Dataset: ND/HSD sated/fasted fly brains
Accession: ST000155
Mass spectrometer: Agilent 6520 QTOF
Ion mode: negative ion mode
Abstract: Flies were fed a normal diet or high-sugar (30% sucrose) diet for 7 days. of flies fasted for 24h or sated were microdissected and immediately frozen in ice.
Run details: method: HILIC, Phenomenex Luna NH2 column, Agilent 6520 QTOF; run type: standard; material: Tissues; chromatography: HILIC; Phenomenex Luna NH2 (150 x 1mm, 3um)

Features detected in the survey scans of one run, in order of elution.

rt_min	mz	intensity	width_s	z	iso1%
27.53	400.862	7.6e2	23	-	-
27.53	272.881	7.2e2	18	-	-
27.53	491.801	6.9e2	16	-	-
27.53	812.745	6.5e2	40	-	-
27.55	196.906	1.4e3	21	-	-
27.55	213.010	6.8e2	13	-	-
27.56	499.841	1.2e3	45	-	-
27.56	537.806	1.1e3	118	-	-
27.56	152.931	8.9e2	16	-	-
27.56	337.063	8.0e2	38	-	-
27.56	614.783	7.7e2	60	-	-
27.56	193.055	6.2e2	36	-	-
27.56	249.972	5.9e2	11	-	-
27.56	787.759	5.5e2	24	-	-
27.58	314.898	1.1e3	8	-	-
27.58	150.938	1.0e3	15	-	-
27.58	1030.013	9.9e2	41	-	-
27.58	516.798	8.8e2	6	-	-
27.58	293.178	8.4e2	116	-	-
27.60	208.069	1.2e3	5	-	-
27.60	596.806	1.1e3	37	-	-
27.60	478.836	6.7e2	24	-	-
27.60	340.892	5.7e2	12	-	-
27.60	205.159	5.6e2	16	-	-
27.60	674.786	5.5e2	8	-	-
27.61	366.887	8.4e2	49	-	-
27.63	364.890	1.4e3	38	-	-
27.63	374.852	7.4e2	23	-	-
27.63	275.881	6.8e2	38	-	-
27.63	432.833	6.7e2	36	-	-
27.65	595.790	1.3e3	16	-	-
27.65	198.954	6.2e2	8	-	-
27.66	672.754	8.9e2	43	-	-
27.66	708.779	8.6e2	13	-	-
27.66	459.832	7.8e2	36	-	-
27.71	550.767	9.7e2	50	-	-
27.71	285.103	8.3e2	8	-	-
27.75	957.965	1.4e3	10	-	-
27.75	141.017	6.8e2	21	-	-
27.76	354.859	8.6e2	8	-	-
